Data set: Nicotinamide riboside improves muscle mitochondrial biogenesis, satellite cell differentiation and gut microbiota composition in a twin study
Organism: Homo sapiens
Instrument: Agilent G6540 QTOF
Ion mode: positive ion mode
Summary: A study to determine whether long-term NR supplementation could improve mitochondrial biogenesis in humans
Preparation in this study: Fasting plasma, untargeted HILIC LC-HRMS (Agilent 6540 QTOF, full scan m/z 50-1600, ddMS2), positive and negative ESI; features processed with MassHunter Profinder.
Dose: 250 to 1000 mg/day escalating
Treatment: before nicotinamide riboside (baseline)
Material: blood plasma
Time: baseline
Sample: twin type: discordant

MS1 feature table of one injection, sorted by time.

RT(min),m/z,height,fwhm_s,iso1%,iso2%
1.57,506.263,1.0e3,5,-,-
1.57,469.392,9.8e2,13,-,-
1.57,493.293,9.1e2,3,-,-
1.57,143.074,7.6e2,3,-,-
1.57,251.155,7.1e2,7,-,-
1.57,688.521,3.8e2,13,-,-
1.57,339.287,3.8e2,4,-,-
1.58,963.638,1.4e3,6,61,-
1.58,935.608,1.1e3,2,-,-
1.58,312.325,1.0e3,9,-,-
1.58,118.065,8.1e2,4,-,-
1.58,381.341,5.9e2,6,-,-
1.58,111.092,5.0e2,12,-,-
1.58,629.179,3.7e2,4,-,-
1.59,464.285,7.8e2,3,-,-
1.59,365.345,6.7e2,5,-,-
1.59,262.253,5.3e2,17,-,-
1.59,243.209,5.0e2,8,-,-
1.59,372.273,4.5e2,35,-,-
1.59,557.196,4.4e2,4,-,-
1.59,277.199,4.2e2,6,-,-
1.60,174.148,1.0e3,4,-,-
1.60,363.309,6.9e2,9,-,-
1.60,702.535,6.6e2,19,-,-
1.60,156.113,5.7e2,16,-,-
1.60,251.185,4.0e2,13,-,-
1.61,703.565,4.6e2,6,-,-
1.61,396.356,4.0e2,13,-,-
1.62,257.151,1.6e3,4,-,-
1.62,484.407,6.1e2,7,-,-
1.62,585.227,5.3e2,4,-,-
1.62,604.385,4.8e2,27,-,-
1.62,172.096,4.4e2,11,-,-
1.62,343.993,4.2e2,4,-,-
1.62,155.117,3.8e2,7,-,-
1.63,466.293,1.2e3,4,-,-
1.63,181.135,6.3e2,12,-,-
1.63,346.132,5.4e2,15,-,-
1.63,540.366,5.2e2,6,-,-
1.63,141.958,4.6e2,6,-,-
1.63,665.460,4.2e2,38,-,-
1.64,377.326,1.4e3,12,-,-
1.64,279.132,9.9e2,3,-,-
1.64,146.027,5.7e2,5,-,-
1.64,319.284,5.6e2,13,-,-
1.64,254.118,5.1e2,3,-,-
1.65,292.154,1.8e3,4,18,-
1.66,153.065,7.8e2,7,-,-
1.66,142.096,5.9e2,9,-,-
1.67,300.201,6.0e2,32,-,-
1.67,123.056,5.2e2,6,-,-
1.68,466.330,1.3e3,3,-,-
1.68,354.340,5.1e2,6,-,-
1.68,547.360,4.8e2,7,-,-
1.68,340.349,4.6e2,3,-,-
1.69,210.159,6.1e2,16,-,-
1.69,172.956,4.9e2,19,-,-
1.69,688.515,4.4e2,4,-,-
1.69,334.136,3.9e2,6,-,-
1.69,396.354,3.8e2,4,-,-
1.70,322.284,7.4e2,17,-,-
1.71,302.197,9.3e2,10,-,-
1.71,162.128,5.8e2,25,-,-
1.72,497.424,8.5e2,18,-,-
1.72,267.131,4.8e2,3,-,-
1.72,515.412,4.7e2,13,-,-
1.72,346.221,4.4e2,3,-,-
1.72,132.066,4.1e2,3,-,-
1.72,809.587,3.9e2,10,-,-
1.73,440.278,1.5e3,3,-,-
1.73,548.275,1.4e3,4,49,-
1.73,537.535,1.2e3,54,-,-
1.73,464.315,1.1e3,4,-,-
1.73,282.280,7.8e2,5,-,-
1.73,358.093,6.1e2,17,-,-
1.73,154.072,5.2e2,6,-,-
1.73,385.275,4.6e2,2,-,-
1.73,288.227,4.6e2,8,-,-
1.73,408.329,4.0e2,23,-,-
1.73,170.129,3.8e2,7,-,-
1.74,227.173,1.0e3,5,-,-
1.74,528.307,9.1e2,5,-,-
1.74,359.124,7.0e2,12,-,-
1.74,440.381,4.9e2,16,-,-
1.74,485.361,4.8e2,4,-,-
1.74,195.149,4.8e2,7,-,-
1.74,223.216,4.5e2,10,-,-
1.75,524.274,1.1e3,4,-,-
1.75,409.372,7.3e2,15,-,-
1.75,312.157,6.3e2,20,-,-
1.75,236.938,4.5e2,9,-,-
1.75,528.437,4.1e2,5,-,-
1.75,214.181,3.9e2,7,-,-
1.76,534.314,5.7e2,3,-,-
1.76,208.169,5.0e2,10,-,-
1.76,136.050,4.8e2,9,-,-
1.76,153.138,3.8e2,9,-,-
1.77,504.306,7.5e2,4,-,-
1.77,171.148,4.1e2,26,-,-
1.77,498.410,3.9e2,5,-,-
